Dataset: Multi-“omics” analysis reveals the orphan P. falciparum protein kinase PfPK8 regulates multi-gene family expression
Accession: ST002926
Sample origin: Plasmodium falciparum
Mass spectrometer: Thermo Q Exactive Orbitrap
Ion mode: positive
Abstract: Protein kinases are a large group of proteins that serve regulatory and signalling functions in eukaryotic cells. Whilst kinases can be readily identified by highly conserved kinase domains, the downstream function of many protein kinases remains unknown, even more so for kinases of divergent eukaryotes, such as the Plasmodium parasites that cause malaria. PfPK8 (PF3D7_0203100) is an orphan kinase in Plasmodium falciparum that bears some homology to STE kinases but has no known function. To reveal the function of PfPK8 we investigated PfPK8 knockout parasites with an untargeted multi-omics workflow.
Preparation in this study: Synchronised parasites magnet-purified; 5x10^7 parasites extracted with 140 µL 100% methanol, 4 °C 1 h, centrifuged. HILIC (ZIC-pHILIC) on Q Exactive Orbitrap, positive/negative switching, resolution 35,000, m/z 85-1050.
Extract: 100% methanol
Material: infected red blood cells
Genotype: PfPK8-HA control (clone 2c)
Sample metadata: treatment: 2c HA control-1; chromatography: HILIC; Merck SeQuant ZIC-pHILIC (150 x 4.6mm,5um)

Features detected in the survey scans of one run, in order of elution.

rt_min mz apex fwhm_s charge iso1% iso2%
14.60 211.144 1.2e5 9 - - -
14.62 320.074 4.1e5 7 - - -
14.62 545.293 2.6e5 9 - - -
14.63 383.116 6.4e5 8 - - -
14.63 489.114 2.1e5 14 - - -
14.63 284.128 1.7e5 5 - - -
14.63 412.305 1.4e5 8 - - -
14.63 216.179 1.3e5 7 - - -
14.63 329.244 1.3e5 15 - - -
14.65 274.103 1.1e6 11 1 16 -
14.65 219.027 5.3e5 10 - - -
14.65 156.094 3.7e5 7 - - -
14.65 334.259 1.9e5 7 - - -
14.65 235.173 1.5e5 10 - - -
14.66 156.027 7.2e5 7 - - -
14.66 232.101 2.6e5 14 - - -
14.66 441.159 1.8e5 5 - - -
14.66 313.249 1.5e5 4 - - -
14.68 430.229 1.2e6 12 1 22 -
14.68 195.080 1.0e6 9 - - -
14.68 498.256 7.7e5 10 1 25 -
14.68 195.003 5.6e5 9 - - -
14.68 419.177 5.5e5 10 1 31 -
14.68 129.066 5.1e5 9 - - -
14.68 630.070 2.7e5 5 - - -
14.68 262.068 2.4e5 6 - - -
14.68 755.140 1.7e5 5 - - -
14.70 116.034 1.3e6 9 - - -
14.70 173.021 1.3e6 11 - - -
14.70 199.101 1.1e6 11 - - -
14.70 314.108 9.5e5 5 - - -
14.70 110.071 8.8e5 12 - - -
14.70 88.039 7.1e5 9 - - -
14.70 145.049 6.9e5 10 - - -
14.70 267.082 4.2e5 4 - - -
14.70 157.074 4.0e5 13 - - -
14.70 163.060 4.0e5 10 - - -
14.70 485.199 3.0e5 23 - - -
14.70 328.118 2.6e5 6 - - -
14.70 86.096 2.5e5 4 - - -
14.70 350.149 1.8e5 7 - - -
14.71 741.126 8.2e5 7 - - -
14.71 378.069 6.8e5 6 - - -
14.71 474.219 3.2e5 9 - - -
14.71 177.091 2.5e5 18 - - -
14.71 253.121 2.1e5 10 - - -
14.71 204.087 1.2e5 6 - - -
14.73 134.035 4.1e5 8 - - -
14.73 134.052 3.0e5 9 - - -
14.74 608.088 1.3e6 16 1 34 -
14.74 100.076 1.3e6 19 - - -
14.74 356.087 8.4e5 7 - - -
14.74 458.081 7.4e5 7 - - -
14.74 613.295 7.2e5 8 - - -
14.74 339.092 3.9e5 8 - - -
14.74 413.161 1.4e5 5 - - -
14.76 339.109 9.0e5 8 - - -
14.76 491.158 3.0e5 10 - - -
14.77 791.155 8.4e5 9 - - -
14.77 974.219 4.8e5 8 - - -
14.77 625.113 3.3e5 12 - - -
14.79 86.096 7.7e5 6 - - -
14.80 341.764 8.3e5 12 - - -
14.80 430.184 6.2e5 8 - - -
14.80 104.107 5.2e5 15 - - -
14.82 611.101 9.6e5 12 - - -
14.82 339.143 9.2e5 17 - - -
14.82 455.349 6.7e5 10 - - -
14.84 483.150 1.4e6 9 - - -
14.84 389.121 1.0e6 16 - - -
14.84 228.179 6.7e5 606 - - -
14.85 691.175 1.1e6 11 - - -
14.85 86.096 9.9e5 5 - - -
14.85 395.161 8.4e5 17 - - -
14.85 91.784 2.5e5 11 - - -
14.85 202.107 2.1e5 12 - - -
14.85 97.028 2.1e5 8 - - -
14.85 386.116 1.8e5 10 - - -
14.87 874.238 5.9e5 3 - - -
14.87 342.069 4.4e5 7 - - -
14.88 427.106 8.3e5 15 - - -
14.88 469.339 5.5e5 14 - - -
14.90 184.110 1.2e6 13 - - -
14.90 299.220 5.5e5 7 - - -
14.90 296.171 4.8e5 8 - - -
14.91 195.102 1.3e6 1070 - - -
14.91 86.096 7.1e5 5 - - -
14.93 530.091 4.0e5 16 - - -
14.95 446.119 1.0e6 9 - - -
14.95 98.984 1.0e6 6 - - -
14.95 436.746 3.6e5 18 - - -
14.96 179.107 5.9e5 77 - - -
14.96 222.029 5.5e5 12 - - -
14.96 446.150 2.9e5 6 - - -
14.96 232.154 1.7e5 9 - - -
14.98 304.161 7.1e5 10 - - -
14.98 352.124 5.1e5 9 - - -
14.98 468.101 3.6e5 6 - - -
14.98 471.112 3.6e5 7 - - -
14.98 284.222 3.0e5 10 - - -
14.99 409.121 3.8e5 5 - - -
14.99 102.055 3.6e5 6 - - -
15.01 130.060 1.4e6 10 - - -
15.01 519.113 9.1e5 9 - - -
15.01 147.122 8.7e5 12 - - -
15.01 169.058 8.4e5 8 - - -
15.01 147.098 8.3e5 12 - - -
15.01 300.204 4.7e5 4 - - -
15.01 177.100 3.9e5 8 - - -
15.01 131.047 3.0e5 11 - - -
15.01 171.076 2.7e5 6 - - -
15.01 260.149 2.6e5 12 - - -
15.01 617.179 2.6e5 34 - - -
15.01 192.138 2.4e5 16 - - -
15.01 302.565 1.9e5 11 - - -
15.01 212.085 1.4e5 9 - - -
15.02 331.254 1.1e6 75 - - -
15.02 250.188 3.6e5 678 - - -
15.02 427.161 2.8e5 5 - - -
15.04 614.138 6.0e5 9 - - -
15.04 340.303 4.7e5 23 - - -
15.04 122.096 3.8e5 30 - - -
15.04 518.129 3.0e5 8 - - -
15.04 358.164 2.5e5 8 - - -
15.04 244.154 2.1e5 7 - - -
15.06 276.119 4.8e5 10 - - -
15.06 520.117 2.0e5 6 - - -
15.06 124.039 1.8e5 7 - - -
15.07 147.096 8.7e5 17 - - -
15.07 427.231 3.9e5 20 - - -
15.07 356.256 3.5e5 25 - - -
15.07 323.145 3.3e5 9 - - -
15.07 453.055 2.6e5 11 - - -
15.07 495.124 2.4e5 7 - - -
15.07 235.689 2.1e5 19 - - -
15.09 377.167 1.3e6 8 1 17 -
15.09 386.112 4.0e5 12 - - -
15.09 413.790 3.5e5 16 - - -
15.09 97.029 2.0e5 7 - - -
15.09 709.068 1.9e5 8 - - -
15.09 566.138 1.9e5 9 - - -
15.10 250.118 3.4e5 537 - - -
15.10 323.120 2.5e5 9 - - -
15.10 746.568 2.2e5 10 - - -
15.12 442.185 6.4e5 14 - - -
15.12 444.173 5.4e5 12 1 30 -
15.12 532.120 4.5e5 12 - - -
15.12 661.162 3.1e5 10 - - -
15.12 766.113 2.3e5 6 - - -
15.12 100.112 2.3e5 11 - - -
15.12 861.137 1.9e5 7 - - -
15.12 761.587 1.9e5 4 - - -
15.12 123.055 1.7e5 11 - - -
15.12 246.133 1.7e5 11 - - -
15.14 296.030 1.3e6 12 - - -
15.14 378.071 1.0e6 13 - - -
15.14 112.050 7.3e5 12 - - -
15.14 308.064 6.0e5 13 - - -
15.14 411.057 3.6e5 8 - - -
15.14 374.237 3.1e5 8 - - -
15.14 360.060 3.1e5 12 - - -
15.14 227.677 2.9e5 17 - - -
15.14 372.270 2.0e5 5 - - -
15.14 261.156 2.0e5 7 - - -
15.14 88.076 1.9e5 10 - - -
15.14 762.596 1.8e5 17 - - -
15.15 133.049 5.8e5 12 - - -
15.15 133.075 2.5e5 7 - - -
15.17 361.183 1.2e6 12 - - -
15.17 339.252 3.3e5 70 - - -
15.17 224.128 3.2e5 167 - - -
15.17 719.203 3.0e5 9 - - -
15.17 779.119 2.9e5 8 - - -
15.17 399.145 2.9e5 9 - - -
15.17 815.697 2.3e5 15 - - -
15.17 813.682 2.0e5 11 - - -
15.17 453.410 1.7e5 7 - - -
15.17 349.766 1.6e5 13 - - -
15.17 130.159 1.4e5 19 - - -
15.18 579.145 5.1e5 11 1 27 -
15.18 734.569 3.8e5 20 - - -
15.18 837.159 3.7e5 5 - - -
15.18 461.188 3.1e5 8 - - -
15.18 315.095 3.0e5 10 - - -
15.18 137.046 3.0e5 14 - - -
15.18 134.058 2.8e5 9 - - -
15.18 264.040 2.6e5 9 - - -
15.18 407.141 2.4e5 8 - - -
15.18 421.157 2.0e5 6 - - -
15.18 246.182 1.7e5 6 - - -
15.18 330.046 1.3e5 11 - - -
15.20 481.108 9.2e5 11 1 17 -
15.20 363.151 7.8e5 11 1 18 -
15.20 116.034 5.7e5 12 - - -
15.20 616.176 5.5e5 35 - - -
15.20 231.059 4.1e5 7 - - -
15.20 156.090 2.7e5 14 - - -
15.20 253.080 2.5e5 15 - - -
15.20 235.172 2.0e5 10 - - -
15.20 340.804 1.9e5 14 - - -
